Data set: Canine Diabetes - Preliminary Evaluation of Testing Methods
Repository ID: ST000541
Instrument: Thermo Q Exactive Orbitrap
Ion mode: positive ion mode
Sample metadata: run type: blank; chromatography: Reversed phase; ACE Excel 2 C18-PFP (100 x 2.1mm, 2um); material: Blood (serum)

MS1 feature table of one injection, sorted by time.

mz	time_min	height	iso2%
91.008	15.83	3.6e5	-
371.357	15.84	2.0e5	-
144.113	15.84	8.8e4	-
128.082	15.86	2.3e5	-
174.090	15.86	9.6e4	-
123.079	15.86	2.0e5	-
153.113	15.86	1.8e5	-
108.068	15.86	1.7e5	-
136.087	15.86	1.6e5	-
151.097	15.86	1.5e5	-
156.076	15.86	1.1e5	-
126.066	15.86	1.1e5	-
130.097	15.86	9.5e4	-
139.098	15.86	1.0e5	-
134.071	15.87	2.2e5	-
81.520	15.87	1.7e5	-
135.066	15.87	1.3e5	-
91.008	15.88	3.0e5	-
110.990	15.88	2.7e5	-
92.006	15.89	1.2e5	-
114.518	15.89	1.1e5	-
89.507	15.89	4.2e5	-
81.045	15.90	3.8e5	-
111.051	15.91	2.9e5	-
110.987	15.91	1.5e5	-
89.008	15.92	3.9e5	-
70.991	15.92	1.5e5	-
111.142	15.92	1.1e5	-
110.897	15.92	9.7e4	-
89.507	15.92	3.5e5	-
140.068	15.92	2.0e5	-
94.040	15.92	9.1e4	-
256.915	15.93	1.9e5	-
768.595	15.93	1.9e5	-
160.983	15.93	1.7e5	-
81.520	15.93	1.7e5	-
108.023	15.93	9.9e4	-
87.092	15.94	1.8e5	-
70.991	15.95	1.9e5	-
101.034	15.95	1.5e5	-
86.079	15.95	1.2e5	-
110.990	15.96	3.0e5	-
111.055	15.96	9.8e4	-
142.991	15.96	1.2e5	-
70.991	15.97	1.8e5	-
111.051	15.98	2.9e5	-
108.068	15.98	1.6e5	-
92.006	15.98	1.2e5	-
158.986	15.98	1.4e5	-
110.989	15.99	2.9e5	-
257.266	15.99	1.3e5	-
111.986	15.99	1.1e5	-
769.598	15.99	9.9e4	-
89.507	16.00	3.7e5	-
111.054	16.00	1.1e5	-
91.008	16.00	3.8e5	-
100.014	16.00	1.7e5	-
81.520	16.00	1.4e5	-
795.610	16.00	2.8e5	-
837.617	16.01	6.5e5	-
89.008	16.01	4.1e5	-
337.234	16.01	1.3e5	-
332.278	16.01	1.0e5	-
315.252	16.01	5.1e5	-
92.503	16.01	3.3e5	-
111.051	16.02	3.1e5	-
70.991	16.02	1.8e5	-
114.518	16.02	1.1e5	-
108.068	16.03	1.5e5	-
91.005	16.03	1.4e5	-
93.503	16.04	9.6e4	-
87.092	16.04	2.7e5	-
153.127	16.04	1.2e5	-
794.605	16.05	5.2e5	-
255.645	16.05	2.0e5	-
331.283	16.06	1.2e5	-
235.131	16.06	1.0e5	-
89.008	16.07	4.2e5	-
110.990	16.07	2.9e5	-
111.987	16.07	1.1e5	-
256.642	16.07	8.8e4	-
389.268	16.08	1.2e5	-
81.520	16.08	2.0e5	-
111.051	16.09	2.8e5	-
282.278	16.09	1.6e5	-
429.261	16.09	9.5e4	-
112.049	16.09	1.1e5	-
92.006	16.10	1.5e5	-
103.086	16.10	6.3e5	-
87.092	16.10	3.3e5	-
87.055	16.10	2.6e5	-
115.086	16.10	1.5e5	-
131.081	16.10	1.1e5	-
99.092	16.10	1.1e5	-
96.055	16.10	1.0e5	-
81.045	16.11	5.0e5	-
126.102	16.11	4.1e5	-
98.071	16.11	1.5e5	-
174.090	16.11	1.1e5	-
156.076	16.11	9.2e4	-
81.520	16.12	1.6e5	-
111.986	16.13	1.2e5	-
70.991	16.13	1.8e5	-
427.244	16.13	1.1e5	-
127.111	16.13	4.4e5	-
91.008	16.13	3.2e5	-
422.290	16.13	1.3e5	-
769.596	16.13	1.2e5	-
112.051	16.14	9.2e4	-
109.516	16.15	9.4e4	-
91.008	16.15	3.1e5	-
81.520	16.15	1.5e5	-
89.008	16.15	4.0e5	-
70.991	16.16	1.8e5	-
110.897	16.16	1.2e5	-
81.045	16.18	3.0e5	-
78.999	16.18	9.7e4	-
110.900	16.18	8.8e4	-
796.580	16.18	3.6e5	-
91.008	16.18	3.1e5	-
81.520	16.18	1.6e5	-
112.049	16.18	1.2e5	-
769.601	16.19	1.1e5	-
92.006	16.20	1.1e5	-
92.503	16.20	3.0e5	-
93.503	16.20	9.8e4	-
114.518	16.21	9.8e4	-
81.045	16.22	3.9e5	-
92.503	16.22	2.5e5	-
111.986	16.22	1.1e5	-
110.989	16.22	3.1e5	-
109.516	16.22	8.8e4	-
92.006	16.22	1.1e5	-
133.076	16.23	9.2e4	-
70.991	16.23	1.9e5	-
89.507	16.24	3.5e5	-
122.071	16.24	4.5e5	-
140.082	16.24	4.4e5	-
81.045	16.24	4.0e5	-
123.079	16.24	2.4e5	-
108.068	16.24	2.2e5	-
174.090	16.24	1.5e5	-
111.051	16.25	3.0e5	-
92.503	16.25	2.7e5	-
797.581	16.25	2.0e5	-
89.507	16.26	2.9e5	-
112.049	16.26	1.3e5	-
70.991	16.26	1.9e5	-
92.006	16.27	1.2e5	-
110.989	16.27	2.8e5	-
93.503	16.28	8.7e4	-
91.008	16.28	3.0e5	-
81.045	16.29	3.5e5	-
111.142	16.30	1.0e5	-
111.986	16.30	1.0e5	-
110.897	16.30	9.1e4	-
111.051	16.32	2.6e5	-
89.008	16.32	3.1e5	-
149.082	16.32	1.5e5	-
109.515	16.32	1.1e5	-
92.006	16.32	1.0e5	-
81.045	16.32	4.3e5	-
163.097	16.32	1.7e5	-
118.028	16.33	2.8e5	-
70.991	16.33	1.6e5	-
89.008	16.34	3.6e5	-
128.118	16.34	5.3e5	-
140.082	16.34	3.5e5	-
112.086	16.34	2.2e5	-
70.991	16.34	1.8e5	-
101.034	16.34	1.5e5	-
142.097	16.34	1.4e5	-
115.050	16.34	1.1e5	-
86.079	16.34	1.0e5	-
156.076	16.34	9.4e4	-
81.520	16.35	1.4e5	-
111.142	16.35	8.6e4	-
110.990	16.36	2.9e5	-
111.987	16.36	1.1e5	-
89.507	16.36	3.3e5	-
78.999	16.36	9.8e4	-
91.008	16.37	3.4e5	-
111.050	16.38	2.5e5	-
70.991	16.39	1.6e5	-
92.503	16.39	2.8e5	-
114.518	16.39	9.5e4	-
110.989	16.39	2.7e5	-
92.006	16.39	1.1e5	-
111.986	16.39	1.1e5	-
81.520	16.40	1.3e5	-
87.092	16.41	2.0e5	-
108.068	16.41	1.3e5	-
445.334	16.41	1.1e5	-
70.991	16.42	1.8e5	-
110.989	16.43	3.0e5	-
111.986	16.43	1.1e5	-
93.503	16.43	9.0e4	-
91.008	16.45	3.4e5	-
112.049	16.45	1.2e5	-
114.518	16.45	9.4e4	-
89.008	16.46	3.4e5	-
81.520	16.46	1.6e5	-
768.547	16.46	1.5e5	-
92.006	16.46	1.1e5	-
110.989	16.46	2.9e5	-
70.991	16.46	1.8e5	-
123.079	16.46	1.8e5	-
87.092	16.47	2.5e5	-
86.079	16.47	9.8e4	-
81.520	16.48	1.4e5	-
111.054	16.48	1.1e5	-
111.986	16.48	1.1e5	-
99.092	16.48	9.1e4	-
81.520	16.49	1.8e5	-
92.006	16.50	1.1e5	-
174.090	16.50	1.1e5	-
138.066	16.50	9.2e4	-
110.989	16.50	2.7e5	-
81.045	16.51	3.4e5	-
111.051	16.53	3.0e5	-
115.050	16.53	9.7e4	-
91.006	16.53	1.5e5	-
111.142	16.53	1.1e5	-
89.507	16.54	3.0e5	-
422.761	16.54	1.0e5	-
110.897	16.54	1.0e5	-
92.503	16.54	3.0e5	-
110.989	16.54	2.9e5	-
114.518	16.55	8.7e4	-
111.054	16.55	1.3e5	-
111.986	16.55	1.1e5	-
337.166	16.57	9.3e4	-
92.503	16.57	2.7e5	-
70.991	16.58	1.7e5	-
89.507	16.59	3.2e5	-
81.045	16.59	2.8e5	-
112.049	16.59	1.3e5	-
769.551	16.59	9.2e4	-
81.045	16.60	3.2e5	-
92.503	16.61	2.6e5	-
149.023	16.61	1.8e5	-
796.583	16.61	3.0e5	-
413.265	16.61	1.1e5	-
70.991	16.62	1.8e5	-
285.645	16.62	1.7e5	-
91.008	16.62	3.2e5	-
769.593	16.64	1.3e5	-
89.008	16.64	3.5e5	-
89.507	16.64	3.5e5	-
91.008	16.64	3.2e5	-
110.989	16.64	3.1e5	-
92.503	16.64	3.0e5	-
111.986	16.64	1.2e5	-
111.054	16.64	1.2e5	-
103.086	16.64	2.2e5	-
114.518	16.65	9.4e4	-
421.257	16.65	1.0e5	-
762.590	16.66	4.4e5	-
89.507	16.66	3.4e5	-
91.008	16.66	2.9e5	-
420.755	16.66	1.9e5	-
81.520	16.66	1.8e5	-
478.329	16.66	1.1e5	-
103.086	16.67	1.4e5	-
87.092	16.67	8.9e4	-
628.193	16.68	6.5e5	44
768.589	16.68	2.4e5	-
633.148	16.68	1.0e5	-
839.631	16.68	9.9e4	-
85.076	16.69	5.2e5	-
92.006	16.69	1.2e5	-
631.191	16.69	1.1e5	-
126.103	16.69	1.0e5	-
128.118	16.69	1.0e5	-
91.008	16.70	3.2e5	-
70.991	16.70	1.8e5	-
114.518	16.70	9.4e4	-
81.045	16.71	2.7e5	-
89.507	16.72	3.4e5	-
93.503	16.72	9.4e4	-
407.747	16.73	4.7e5	-
358.367	16.73	3.2e5	-
85.076	16.73	2.8e5	-
113.070	16.73	1.0e5	-
92.503	16.74	2.5e5	-
112.048	16.74	1.1e5	-
111.050	16.74	2.8e5	-
92.006	16.75	1.2e5	-
104.107	16.75	9.7e4	-
89.507	16.75	4.0e5	-
110.989	16.75	2.9e5	-
131.494	16.75	9.2e4	-
121.051	16.76	1.1e5	-
81.045	16.76	2.6e5	-
94.045	16.76	9.9e4	-
85.076	16.77	3.3e5	-
228.195	16.77	1.7e5	-
70.991	16.77	1.3e5	-
119.025	16.78	1.4e5	-
81.520	16.78	1.5e5	-
112.049	16.78	1.1e5	-
406.748	16.78	8.6e4	-
92.503	16.78	2.7e5	-
111.052	16.78	2.6e5	-
145.954	16.78	1.2e5	-
92.503	16.80	2.6e5	-
71.060	16.80	1.4e5	-
93.503	16.80	1.1e5	-
114.518	16.80	1.0e5	-
92.006	16.80	8.7e4	-
131.573	16.81	9.7e4	-
408.249	16.82	2.5e5	-
212.118	16.82	8.6e4	-
110.897	16.82	9.6e4	-
91.008	16.83	3.2e5	-
421.762	16.83	2.2e5	-
111.142	16.83	9.2e4	-
408.746	16.84	2.3e5	-
84.058	16.84	1.4e5	-
92.503	16.84	2.8e5	-
134.032	16.84	1.6e5	-
102.091	16.84	1.1e5	-
421.257	16.85	8.8e4	-
70.991	16.85	1.6e5	-
83.080	16.85	9.4e4	-
110.522	16.85	3.1e5	-
103.955	16.85	1.9e5	-
147.983	16.85	1.0e5	-
773.586	16.86	1.2e5	-
325.937	16.86	9.9e4	-
206.140	16.86	9.1e4	-
105.953	16.86	8.9e4	-
188.978	16.86	3.3e5	-
109.022	16.86	2.7e5	-
143.958	16.86	2.6e5	-
806.565	16.86	2.1e5	-
131.494	16.86	9.6e4	-
110.989	16.86	2.8e5	-
248.170	16.86	1.9e5	-
81.520	16.86	1.8e5	-
92.006	16.86	1.4e5	-
111.986	16.86	1.1e5	-
183.010	16.87	1.0e5	-
100.076	16.87	8.9e4	-
91.008	16.87	3.0e5	-
763.592	16.87	1.0e5	-
111.051	16.87	2.6e5	-
182.022	16.87	1.7e5	-
131.573	16.87	9.3e4	-
734.568	16.88	2.9e5	-
70.991	16.88	1.8e5	-
409.247	16.88	1.3e5	-
780.549	16.88	5.2e5	-
187.983	16.88	1.4e5	-
88.076	16.89	2.0e5	-
94.065	16.89	1.5e5	-
72.081	16.89	1.2e5	-
91.008	16.89	3.1e5	-
141.528	16.90	1.3e5	-
143.081	16.90	2.7e5	-
81.520	16.90	1.8e5	-
735.570	16.90	1.4e5	-
92.006	16.90	1.1e5	-
112.048	16.90	1.1e5	-
789.610	16.90	1.7e5	-
70.991	16.91	1.6e5	-
102.066	16.91	1.8e5	-
92.503	16.91	2.3e5	-
130.533	16.92	1.2e5	-
134.529	16.92	3.6e5	-
89.507	16.92	3.4e5	-
141.983	16.92	2.9e5	-
181.014	16.92	2.7e5	-
110.989	16.92	2.7e5	-
131.493	16.92	1.0e5	-
70.991	16.93	1.7e5	-
111.142	16.93	1.3e5	-
83.040	16.93	8.9e4	-
81.045	16.93	3.0e5	-
110.897	16.93	1.3e5	-
217.979	16.93	1.2e5	-
89.008	16.94	2.9e5	-
112.049	16.94	1.1e5	-
185.989	16.94	3.4e5	-
152.046	16.94	1.7e5	-
81.520	16.94	1.4e5	-
83.080	16.94	9.5e4	-
111.051	16.94	2.6e5	-
230.004	16.94	1.2e5	-
131.573	16.94	9.1e4	-
772.583	16.95	2.3e5	-
422.264	16.95	1.1e5	-
145.985	16.95	2.4e5	-
74.096	16.95	9.1e4	-
768.593	16.96	3.2e5	-
140.995	16.96	3.0e5	-
215.983	16.96	1.4e5	-
174.956	16.96	9.9e4	-
123.049	16.96	9.6e4	-
383.366	16.96	9.3e4	-
